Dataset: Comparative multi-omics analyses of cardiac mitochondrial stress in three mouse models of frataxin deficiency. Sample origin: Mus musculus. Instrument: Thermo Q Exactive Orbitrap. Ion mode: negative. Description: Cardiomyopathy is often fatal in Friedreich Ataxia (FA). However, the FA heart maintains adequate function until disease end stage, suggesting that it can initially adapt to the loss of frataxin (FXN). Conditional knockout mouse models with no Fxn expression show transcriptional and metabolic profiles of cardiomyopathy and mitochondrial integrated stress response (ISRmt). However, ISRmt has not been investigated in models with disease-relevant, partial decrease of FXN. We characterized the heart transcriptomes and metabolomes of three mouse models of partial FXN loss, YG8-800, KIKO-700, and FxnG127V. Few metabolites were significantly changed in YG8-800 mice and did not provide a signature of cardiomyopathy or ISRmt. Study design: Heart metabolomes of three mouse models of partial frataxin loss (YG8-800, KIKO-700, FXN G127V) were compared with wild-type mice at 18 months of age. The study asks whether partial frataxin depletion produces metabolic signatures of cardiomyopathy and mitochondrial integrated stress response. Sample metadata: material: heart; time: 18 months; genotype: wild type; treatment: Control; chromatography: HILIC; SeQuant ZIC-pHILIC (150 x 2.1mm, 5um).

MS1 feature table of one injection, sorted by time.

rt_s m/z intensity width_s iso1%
113 390.239 2.1e4 8 -
113 314.078 2.0e4 21 -
113 389.068 2.0e4 8 -
113 182.923 1.9e4 66 -
114 311.169 2.9e4 21 -
114 265.148 2.6e4 9 -
114 198.892 2.4e4 231 -
114 318.979 2.1e4 5 -
115 312.973 4.2e4 7 -
115 168.005 3.9e4 9 -
115 150.044 2.5e4 17 -
115 299.081 2.2e4 5 -
115 445.199 2.1e4 8 -
117 445.186 2.6e4 12 -
117 268.983 2.4e4 5 -
117 119.039 2.1e4 68 -
117 283.111 2.0e4 5 -
117 177.048 1.9e4 9 -
118 240.058 2.9e4 19 -
119 239.060 1.9e5 27 -
121 211.134 1.9e5 10 17
121 369.051 4.5e4 10 -
122 197.118 3.6e4 11 -
122 472.218 3.2e4 9 -
123 447.134 4.3e4 12 -
123 367.233 2.9e4 9 -
123 385.046 2.1e4 5 -
124 184.984 1.4e5 6 -
124 223.028 5.2e4 26 -
124 156.965 5.0e4 230 -
124 223.134 2.3e4 19 -
125 122.025 1.5e5 55 -
125 297.956 7.6e4 5 -
125 101.002 5.1e4 5 -
125 180.926 4.2e4 240 -
125 192.067 2.2e4 66 -
125 228.932 2.0e4 216 -
127 239.129 2.9e5 9 13
127 294.982 9.2e4 6 -
127 365.001 3.8e4 7 -
127 344.134 3.0e4 9 -
127 254.076 2.2e4 5 -
128 233.046 1.3e5 6 -
128 225.062 4.4e4 15 -
128 94.925 4.3e4 119 -
128 277.180 4.1e4 11 -
128 252.079 3.7e4 19 -
128 269.212 3.1e4 17 -
128 207.139 1.9e4 7 -
129 223.170 8.5e4 9 -
129 414.213 4.8e4 10 -
129 236.096 3.7e4 6 -
129 277.144 2.9e4 12 -
129 225.186 2.6e4 35 -
129 125.900 2.0e4 62 -
130 165.055 1.2e5 7 -
130 92.928 5.8e4 235 -
130 295.155 3.0e4 14 -
132 221.154 3.2e4 10 -
133 199.170 2.2e5 14 12
133 241.181 8.4e4 12 -
134 271.082 3.9e4 9 -
134 311.223 3.7e4 17 -
134 286.130 2.9e4 6 -
134 309.171 2.7e4 23 -
135 197.155 9.2e4 8 -
135 261.007 6.4e4 8 -
135 109.000 6.0e4 18 -
135 237.149 5.7e4 10 -
135 249.149 4.6e4 10 -
135 149.061 4.4e4 14 -
135 473.260 2.8e4 8 -
135 274.112 2.0e4 5 -
137 201.149 5.4e4 10 -
137 195.139 5.0e4 10 -
137 169.834 3.2e4 34 -
137 167.837 3.2e4 32 -
137 457.182 2.6e4 8 -
138 255.010 1.2e5 8 -
138 185.154 7.8e4 11 -
138 429.234 3.9e4 9 -
138 313.000 3.6e4 6 -
138 314.979 3.3e4 8 -
138 290.952 2.8e4 6 -
138 217.976 2.4e4 5 -
138 283.191 2.2e4 10 -
138 469.182 2.2e4 9 -
139 215.165 1.2e5 9 -
139 315.974 9.9e4 8 -
139 288.955 7.4e4 8 -
139 270.989 3.8e4 6 -
139 193.123 2.6e4 5 -
139 239.092 2.6e4 11 -
140 183.139 2.6e4 14 -
140 201.077 2.4e4 17 -
140 227.165 2.2e4 13 -
142 118.992 1.4e5 6 -
142 149.988 8.9e4 98 -
142 272.097 2.3e4 21 -
143 149.945 3.5e4 36 -
143 223.038 3.3e4 6 -
143 180.066 2.0e4 114 -
144 179.065 3.3e4 10 -
144 245.103 2.1e4 8 -
144 225.008 1.9e4 10 -
146 211.134 8.1e4 10 -
146 227.041 5.3e4 8 -
146 253.144 4.6e4 13 -
146 138.031 2.7e4 120 -
146 260.096 2.1e4 8 -
147 169.123 1.1e5 10 -
147 93.034 6.7e4 10 -
147 185.061 2.3e4 9 -
148 144.045 1.8e5 9 -
148 109.000 6.6e4 41 -
148 229.144 2.3e4 24 -
148 194.082 2.1e4 12 -
149 321.044 1.3e5 9 15
151 114.936 1.2e5 51 -
151 249.032 4.2e4 8 -
151 167.108 3.0e4 10 -
151 217.144 2.5e4 10 -
152 173.118 1.0e5 9 -
153 110.001 3.9e4 146 -
153 151.008 2.5e4 66 -
153 167.020 2.2e4 15 -
155 385.161 1.3e5 10 19
155 155.108 5.1e4 15 -
155 85.004 4.4e4 240 -
157 107.997 2.4e5 823 -
157 191.108 2.9e4 19 -
157 195.066 2.6e4 6 -
157 132.057 2.4e4 13 -
158 228.070 2.2e5 8 12
158 221.082 2.0e4 6 -
158 125.900 2.0e4 37 -
160 246.991 1.1e5 9 -
160 201.113 1.0e5 9 -
160 122.061 2.6e4 9 -
161 183.004 2.2e4 6 -
162 259.109 2.5e4 10 -
162 153.092 2.2e4 10 -
164 136.077 2.1e4 5 -
165 149.001 2.9e5 8 -
165 225.017 1.3e5 8 -
165 216.985 1.2e5 8 -
165 242.007 1.1e5 8 -
165 202.054 6.0e4 6 -
165 179.011 5.4e4 6 -
165 213.026 3.6e4 8 -
165 277.123 3.0e4 9 -
166 153.019 2.5e5 8 -
166 141.092 5.8e4 14 -
166 442.281 2.2e4 12 -
166 208.061 2.2e4 9 -
167 357.086 2.2e4 13 -
169 355.089 6.3e4 12 -
169 253.051 1.9e4 7 -
170 144.992 1.7e5 7 -
170 358.187 5.0e4 8 -
170 236.096 4.8e4 5 -
170 195.030 3.5e4 7 -
170 277.155 2.9e4 7 -
170 239.048 2.8e4 5 -
171 329.233 1.3e5 8 -
171 187.097 7.6e4 9 -
171 185.118 5.4e4 22 -
171 125.097 3.3e4 5 -
171 211.097 3.3e4 13 -
171 167.108 3.0e4 9 -
171 418.281 2.5e4 7 -
171 119.030 2.1e4 110 -
171 200.129 2.0e4 7 -
173 241.073 2.7e5 9 13
173 171.103 1.5e5 16 11
173 243.171 8.8e4 5 -
173 328.249 6.2e4 7 -
173 180.041 6.0e4 38 -
173 169.087 5.6e4 8 -
173 183.102 3.2e4 8 -
173 189.113 3.1e4 8 -
173 199.097 2.9e4 13 -
173 229.144 2.9e4 9 -
173 139.076 2.2e4 8 -
173 118.041 2.2e4 20 -
174 122.072 2.0e5 8 -
174 145.087 1.8e5 5 -
174 188.039 1.5e5 5 -
174 514.284 1.3e5 7 27
174 175.097 6.5e4 7 -
174 127.076 6.4e4 8 -
174 187.134 5.7e4 8 -
174 168.005 4.8e4 16 -
174 186.113 4.7e4 5 -
174 401.156 4.5e4 5 -
174 305.173 4.0e4 8 -
174 203.129 3.2e4 5 -
174 213.113 2.9e4 8 -
175 134.895 1.9e5 21 -
175 228.160 5.7e4 7 -
